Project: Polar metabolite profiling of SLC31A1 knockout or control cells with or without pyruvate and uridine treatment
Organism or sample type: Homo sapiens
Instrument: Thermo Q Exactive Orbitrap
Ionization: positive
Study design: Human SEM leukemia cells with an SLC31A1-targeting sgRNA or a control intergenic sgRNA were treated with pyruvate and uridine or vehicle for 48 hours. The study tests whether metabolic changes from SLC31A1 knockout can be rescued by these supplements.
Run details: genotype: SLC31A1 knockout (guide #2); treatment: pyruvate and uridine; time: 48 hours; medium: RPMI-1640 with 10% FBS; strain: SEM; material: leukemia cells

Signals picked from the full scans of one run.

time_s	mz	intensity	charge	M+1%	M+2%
353	130.159	3.8e5	1	12	-
353	72.044	3.0e5	-	-	-
353	320.077	1.3e5	-	-	-
353	194.085	7.7e4	-	-	-
353	221.092	7.5e4	-	-	-
353	102.027	4.6e4	-	-	-
353	290.268	4.5e4	-	-	-
353	149.060	4.5e4	-	-	-
353	239.106	4.4e4	-	-	-
353	198.149	3.7e4	-	-	-
353	224.076	3.6e4	-	-	-
353	207.124	3.3e4	-	-	-
354	253.082	1.7e5	-	-	-
354	154.073	5.0e4	-	-	-
354	198.043	4.4e4	-	-	-
354	140.034	4.1e4	-	-	-
354	157.170	3.9e4	-	-	-
354	215.139	3.8e4	-	-	-
354	228.098	3.6e4	-	-	-
354	103.955	3.2e4	-	-	-
356	90.055	4.1e5	-	-	-
356	115.050	5.5e4	-	-	-
356	198.087	4.1e4	-	-	-
356	178.035	3.8e4	-	-	-
357	225.087	2.8e5	-	-	-
357	160.060	1.4e5	-	-	-
357	319.065	1.1e5	-	-	-
357	113.023	6.5e4	-	-	-
357	210.061	6.2e4	-	-	-
357	912.004	5.8e4	-	-	-
357	227.212	4.2e4	-	-	-
359	450.932	2.0e5	-	-	-
359	144.085	8.6e4	-	-	-
359	159.092	5.8e4	-	-	-
359	466.906	5.2e4	-	-	-
359	181.097	4.8e4	-	-	-
359	114.055	4.4e4	-	-	-
359	237.169	4.0e4	-	-	-
359	208.154	3.7e4	-	-	-
359	157.097	3.7e4	-	-	-
359	352.319	3.2e4	-	-	-
359	203.062	3.2e4	-	-	-
360	120.070	1.3e5	-	-	-
360	134.118	1.2e5	-	-	-
360	122.070	1.2e5	-	-	-
360	200.103	6.3e4	-	-	-
360	338.088	6.0e4	-	-	-
360	120.031	4.8e4	-	-	-
360	335.014	4.1e4	-	-	-
360	192.138	3.7e4	-	-	-
360	375.090	3.5e4	-	-	-
360	203.175	3.0e4	-	-	-
360	294.116	2.9e4	-	-	-
362	516.037	3.9e5	1	22	-
362	270.119	8.4e4	-	-	-
362	184.181	3.1e4	-	-	-
363	74.060	1.8e5	-	-	-
363	120.061	1.4e5	-	-	-
363	120.100	6.8e4	-	-	-
363	203.093	4.9e4	-	-	-
365	72.044	3.4e5	-	-	-
365	272.135	8.2e4	-	-	-
365	268.103	6.9e4	-	-	-
365	452.321	6.5e4	-	-	-
365	204.100	4.3e4	-	-	-
365	198.055	4.0e4	-	-	-
365	235.081	4.0e4	-	-	-
366	146.060	9.4e4	-	-	-
366	144.081	5.2e4	-	-	-
366	120.071	4.5e4	-	-	-
366	170.045	4.4e4	-	-	-
366	132.081	4.3e4	-	-	-
366	229.099	4.2e4	-	-	-
366	170.060	4.0e4	-	-	-
366	180.032	3.7e4	-	-	-
366	151.058	3.4e4	-	-	-
366	115.123	3.3e4	-	-	-
368	294.081	2.0e5	-	-	-
368	104.053	1.5e5	-	-	-
368	140.044	9.6e4	-	-	-
368	240.050	8.3e4	-	-	-
368	150.056	7.6e4	-	-	-
368	477.949	6.7e4	-	-	-
368	185.165	6.1e4	-	-	-
368	136.039	4.9e4	-	-	-
368	266.087	4.8e4	-	-	-
368	498.026	4.4e4	-	-	-
368	518.033	4.3e4	-	-	-
368	273.108	4.0e4	-	-	-
368	169.973	3.7e4	-	-	-
368	120.056	3.0e4	-	-	-
368	156.102	2.9e4	-	-	-
369	137.045	1.0e5	-	-	-
369	250.109	9.1e4	-	-	-
369	162.055	6.0e4	-	-	-
369	198.185	3.4e4	-	-	-
369	197.044	3.0e4	-	-	-
371	158.068	3.4e5	-	-	-
371	155.069	3.3e5	-	-	-
371	576.002	9.8e4	-	-	-
